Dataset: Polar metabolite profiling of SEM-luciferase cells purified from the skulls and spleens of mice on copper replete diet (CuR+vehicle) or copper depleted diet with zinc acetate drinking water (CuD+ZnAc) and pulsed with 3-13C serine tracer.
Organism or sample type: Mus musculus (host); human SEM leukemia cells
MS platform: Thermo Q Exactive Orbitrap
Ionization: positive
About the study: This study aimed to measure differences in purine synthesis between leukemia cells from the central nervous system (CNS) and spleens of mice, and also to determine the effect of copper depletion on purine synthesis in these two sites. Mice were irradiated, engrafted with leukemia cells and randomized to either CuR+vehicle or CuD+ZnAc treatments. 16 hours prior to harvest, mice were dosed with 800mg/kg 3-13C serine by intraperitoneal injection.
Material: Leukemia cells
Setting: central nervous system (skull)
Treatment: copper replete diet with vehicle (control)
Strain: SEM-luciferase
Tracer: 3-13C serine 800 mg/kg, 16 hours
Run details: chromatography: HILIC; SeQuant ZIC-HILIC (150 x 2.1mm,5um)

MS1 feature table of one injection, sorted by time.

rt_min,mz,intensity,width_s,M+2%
6.91,388.235,2.3e5,44,-
6.91,686.959,2.0e5,26,-
6.91,844.407,1.9e5,38,-
6.91,461.181,1.8e5,9,-
6.91,325.021,1.5e5,17,-
6.91,159.148,1.5e5,18,-
6.93,362.952,5.5e5,24,-
6.93,298.991,5.4e5,32,-
6.93,324.994,4.3e5,17,-
6.93,229.953,3.7e5,20,-
6.93,306.984,3.3e5,20,-
6.93,483.023,3.1e5,30,-
6.93,442.177,2.1e5,21,-
6.93,194.054,2.0e5,20,-
6.93,247.034,1.8e5,6,-
6.93,244.148,1.4e5,21,-
6.95,300.983,1.5e6,23,-
6.95,382.059,4.9e5,9,-
6.95,164.994,3.8e5,20,-
6.95,304.990,2.9e5,28,-
6.95,234.993,2.8e5,21,-
6.95,224.974,2.6e5,25,-
6.95,172.152,2.5e5,39,-
6.95,340.971,1.9e5,15,-
6.95,203.061,1.7e5,14,-
6.95,385.134,1.7e5,15,-
6.95,359.023,1.7e5,12,-
6.97,271.035,3.4e5,38,-
6.97,247.062,3.2e5,23,-
6.97,401.092,2.2e5,24,-
6.99,181.008,6.3e5,24,-
6.99,125.090,2.2e5,10,-
6.99,262.084,1.3e5,15,-
7.01,366.121,3.4e5,25,-
7.01,193.158,3.0e5,74,-
7.01,361.191,2.9e5,23,-
7.01,297.123,2.2e5,53,-
7.01,530.980,2.1e5,11,-
7.01,142.122,1.5e5,10,-
7.01,188.127,1.4e5,13,-
7.03,406.110,1.5e6,18,-
7.03,384.130,1.1e6,21,-
7.03,412.367,8.2e5,69,-
7.03,209.001,7.3e5,26,-
7.03,138.054,4.9e5,41,-
7.03,324.002,3.5e5,21,-
7.03,429.264,2.1e5,45,-
7.03,306.118,1.9e5,10,-
7.03,196.096,1.9e5,9,-
7.03,255.200,1.8e5,38,-
7.03,231.045,1.6e5,17,-
7.03,343.243,1.6e5,13,-
7.03,216.193,1.5e5,14,-
7.03,137.065,1.4e5,10,-
7.03,240.191,1.3e5,6,-
7.03,118.090,1.3e5,7,-
7.05,253.098,9.2e5,78,-
7.05,247.073,2.3e5,18,-
7.05,210.195,2.2e5,60,-
7.05,144.157,2.0e5,57,-
7.05,353.308,1.7e5,15,-
7.05,198.075,1.5e5,8,-
7.05,278.077,1.5e5,5,-
7.05,424.341,1.5e5,14,-
7.07,386.143,1.6e5,10,-
7.07,171.089,1.4e5,8,-
7.09,106.086,1.2e5,16,-
7.11,422.083,3.0e5,20,-
7.13,302.232,4.2e5,66,-
7.13,413.984,1.4e5,13,-
7.13,118.090,1.3e5,8,-
7.13,124.039,1.3e5,12,-
7.13,375.072,1.2e5,9,-
7.14,112.086,1.2e6,5,-
7.14,184.180,5.9e5,102,-
7.14,334.027,2.8e5,28,-
7.14,621.407,2.1e5,15,-
7.14,165.113,1.9e5,16,-
7.14,313.132,1.8e5,21,-
7.14,151.096,1.7e5,10,-
7.14,506.224,1.6e5,15,-
7.14,429.363,1.5e5,18,-
7.18,450.028,3.1e5,12,-
7.18,114.110,1.2e5,14,-
7.20,313.980,1.7e6,36,-
7.20,327.972,1.1e6,15,-
7.20,329.969,4.1e5,15,-
7.20,228.050,4.1e5,34,-
7.20,329.952,2.1e5,31,-
7.20,309.029,1.9e5,16,-
7.20,366.281,1.6e5,12,-
7.20,159.076,1.4e5,12,-
7.22,332.024,1.3e6,16,-
7.22,296.994,9.3e5,32,-
7.22,131.162,6.7e5,53,-
7.22,248.137,3.0e5,18,-
7.22,292.997,2.7e5,14,-
7.22,318.975,2.1e5,28,-
7.22,140.985,1.8e5,9,-
7.24,332.969,8.9e5,16,-
